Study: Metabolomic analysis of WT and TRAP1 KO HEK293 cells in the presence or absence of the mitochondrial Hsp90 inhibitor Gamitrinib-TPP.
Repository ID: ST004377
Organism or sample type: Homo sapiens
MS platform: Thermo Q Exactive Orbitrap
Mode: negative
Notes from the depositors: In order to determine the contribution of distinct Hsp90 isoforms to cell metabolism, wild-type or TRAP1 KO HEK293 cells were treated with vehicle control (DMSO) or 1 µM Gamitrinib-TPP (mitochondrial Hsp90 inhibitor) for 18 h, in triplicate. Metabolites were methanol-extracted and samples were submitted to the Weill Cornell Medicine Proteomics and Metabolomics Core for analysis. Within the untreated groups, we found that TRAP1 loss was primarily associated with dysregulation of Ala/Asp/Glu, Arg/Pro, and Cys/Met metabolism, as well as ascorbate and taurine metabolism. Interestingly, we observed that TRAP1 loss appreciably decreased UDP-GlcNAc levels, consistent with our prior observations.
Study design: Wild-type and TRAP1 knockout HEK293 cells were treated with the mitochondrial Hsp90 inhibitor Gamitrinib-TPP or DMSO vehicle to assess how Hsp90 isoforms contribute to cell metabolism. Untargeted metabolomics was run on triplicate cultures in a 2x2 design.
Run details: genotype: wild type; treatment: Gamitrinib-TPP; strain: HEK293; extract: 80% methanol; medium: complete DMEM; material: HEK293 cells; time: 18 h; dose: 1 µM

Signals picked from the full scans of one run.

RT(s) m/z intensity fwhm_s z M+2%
676 488.021 5.2e4 9 - -
676 279.000 5.1e4 10 - -
676 344.019 4.8e4 9 - -
676 174.993 4.5e4 24 - -
676 290.906 3.6e4 10 - -
676 233.925 3.2e4 7 - -
676 182.013 3.1e4 6 - -
676 237.075 3.0e4 5 - -
676 122.033 2.8e4 7 - -
678 131.083 2.3e5 14 - -
678 285.987 8.0e4 15 - -
678 223.020 6.5e4 19 - -
678 324.047 5.3e4 10 - -
678 138.056 4.6e4 12 - -
678 495.145 4.2e4 6 - -
678 406.903 4.1e4 26 - -
678 139.040 4.0e4 34 - -
678 212.062 3.6e4 9 - -
678 134.025 3.5e4 16 - -
679 473.163 3.5e5 11 1 -
679 194.906 2.9e5 22 - -
679 318.081 1.6e5 10 - -
679 114.056 1.5e5 220 - -
679 135.045 1.4e5 6 - -
679 173.958 1.2e5 26 - -
679 388.014 6.1e4 10 - -
679 236.065 5.5e4 15 - -
679 272.884 4.7e4 16 - -
679 149.024 4.4e4 36 - -
679 269.942 4.3e4 14 - -
679 309.110 4.0e4 9 - -
679 181.010 3.8e4 13 - -
679 400.084 3.5e4 5 - -
679 215.092 3.3e4 7 - -
679 145.014 2.9e4 17 - -
679 119.031 2.8e4 27 - -
680 664.124 2.1e5 11 1 -
680 249.055 1.5e5 16 - -
680 299.074 1.3e5 18 - -
680 565.146 8.8e4 7 - -
680 222.098 8.0e4 10 - -
680 377.002 7.7e4 13 - -
680 587.128 7.4e4 7 - -
680 202.072 4.0e4 22 - -
680 333.061 3.9e4 7 - -
680 154.995 3.4e4 26 - -
680 227.065 3.0e4 10 - -
680 254.961 2.8e4 10 - -
681 241.012 2.0e5 15 - -
681 503.174 1.2e5 10 - -
681 350.041 1.1e5 11 - -
681 299.038 9.8e4 18 1 -
681 157.026 8.7e4 37 - -
681 440.054 6.6e4 10 - -
681 595.157 4.7e4 6 - -
681 348.092 4.0e4 10 - -
681 426.036 3.8e4 8 - -
681 150.056 3.1e4 15 - -
681 123.902 3.1e4 18 - -
681 207.051 2.9e4 13 - -
683 299.025 1.2e5 15 - -
683 679.115 8.1e4 12 - -
683 202.026 6.4e4 33 - -
683 653.145 6.3e4 10 - -
683 151.051 4.5e4 32 - -
683 395.013 4.2e4 10 - -
683 323.109 3.8e4 11 - -
683 136.007 2.9e4 16 - -
684 283.264 2.7e5 457 - -
684 133.014 2.4e5 7 - -
684 386.017 2.0e5 10 - -
684 220.033 1.9e5 14 - -
684 364.036 1.7e5 5 - -
684 187.061 9.9e4 27 - -
684 87.045 9.3e4 279 - -
684 162.020 8.6e4 45 - -
684 88.988 8.1e4 15 - -
684 302.065 7.8e4 11 - -
684 174.041 7.5e4 12 - -
684 176.039 6.9e4 12 - -
684 78.959 6.8e4 6 - -
684 173.057 6.6e4 15 - -
684 302.045 6.6e4 12 - -
684 337.083 5.7e4 13 - -
684 354.053 5.6e4 4 - -
684 548.096 5.5e4 10 - -
684 151.061 5.2e4 39 - -
684 171.041 5.2e4 33 - -
684 964.231 5.1e4 12 - -
684 169.026 5.0e4 30 - -
684 197.056 4.5e4 18 - -
684 191.056 4.4e4 41 - -
684 140.047 3.7e4 24 - -
684 103.004 3.4e4 39 - -
684 404.054 3.4e4 14 - -
684 129.970 3.2e4 18 - -
684 158.989 3.0e4 17 - -
684 200.057 2.7e4 10 - -
685 205.072 3.1e5 26 - -
685 657.131 1.7e5 16 1 -
685 341.109 1.1e5 19 - -
685 573.175 7.2e4 6 - -
685 136.040 6.1e4 46 - -
685 130.015 6.0e4 42 - -
685 112.052 5.7e4 30 - -
685 354.062 4.9e4 8 - -
685 98.044 3.8e4 29 - -
685 331.072 3.7e4 12 - -
685 673.104 3.7e4 12 - -
685 388.067 2.9e4 6 - -
686 156.005 1.2e5 490 - -
686 129.092 1.1e5 314 - -
686 410.062 8.4e4 12 - -
686 343.996 6.7e4 38 - -
686 144.111 6.3e4 42 - -
686 651.121 5.9e4 10 - -
686 142.026 4.2e4 33 - -
686 141.011 4.1e4 22 - -
686 182.046 3.9e4 17 - -
686 137.941 3.5e4 21 - -
686 149.061 3.5e4 29 - -
686 84.009 3.3e4 36 - -
687 511.125 1.6e5 13 - -
687 344.033 1.5e5 16 - -
687 135.045 1.4e5 7 - -
687 101.061 1.3e5 488 - -
687 320.056 8.8e4 12 - -
687 91.030 6.0e4 13 - -
687 322.091 5.6e4 13 - -
687 942.249 5.1e4 7 - -
687 97.030 4.2e4 27 - -
687 406.002 3.9e4 11 - -
687 160.007 3.8e4 8 - -
687 166.054 3.0e4 11 - -
688 228.064 3.2e5 12 - -
688 76.521 2.4e5 14 - -
688 401.130 1.1e5 22 - -
688 131.071 1.1e5 487 - -
688 637.145 7.3e4 10 - -
688 135.020 5.7e4 40 - -
688 840.207 4.1e4 12 - -
688 410.050 4.0e4 11 - -
688 122.985 3.9e4 8 - -
688 169.051 3.6e4 6 - -
688 155.021 3.6e4 11 - -
688 90.011 3.1e4 8 - -
690 383.131 2.0e5 11 - -
690 796.240 1.9e5 11 1 -
690 318.077 8.5e4 10 - -
690 403.060 7.9e4 15 - -
690 324.084 7.2e4 10 - -
690 351.094 5.9e4 8 - -
690 114.936 5.8e4 34 - -
690 254.079 5.6e4 11 - -
690 179.035 5.5e4 42 - -
690 99.028 3.8e4 14 - -
690 153.056 3.5e4 7 - -
691 74.025 3.0e5 11 - -
691 338.067 2.1e5 27 - -
691 636.151 1.7e5 14 - -
691 818.223 1.3e5 12 1 -
691 106.041 9.2e4 47 - -
691 154.051 6.8e4 46 - -
691 230.013 4.0e4 9 - -
691 136.052 3.6e4 11 - -
692 243.099 2.0e5 13 - -
692 218.049 1.4e5 13 - -
692 658.184 9.0e4 8 - -
692 116.026 8.1e4 12 - -
692 120.020 6.7e4 13 - -
692 324.094 6.0e4 8 - -
692 295.093 4.2e4 12 - -
692 491.086 4.1e4 8 - -
693 475.112 2.8e5 13 1 -
693 140.072 1.8e5 17 - -
693 468.129 1.2e5 24 - -
693 193.035 7.7e4 18 - -
693 434.087 6.1e4 6 - -
693 244.001 5.5e4 82 - -
693 139.999 5.3e4 6 - -
694 497.094 2.2e5 12 - -
694 488.162 2.0e5 13 - -
694 146.063 1.9e5 18 - -
694 146.029 1.6e5 12 - -
694 99.045 7.3e4 86 - -
694 146.010 6.3e4 9 - -
694 155.009 6.3e4 79 - -
694 257.176 6.2e4 54 - -
694 680.168 2.9e4 7 - -
694 93.009 2.8e4 12 - -
696 204.005 2.0e5 25 - -
696 229.052 1.2e5 14 - -
696 128.018 7.9e4 450 - -
696 252.000 6.8e4 16 - -
696 235.022 3.0e4 12 - -
696 519.075 2.9e4 8 - -
697 431.091 2.0e5 11 - -
697 136.991 2.0e5 485 - -
697 615.131 1.8e5 9 - -
697 140.035 1.5e5 499 - -
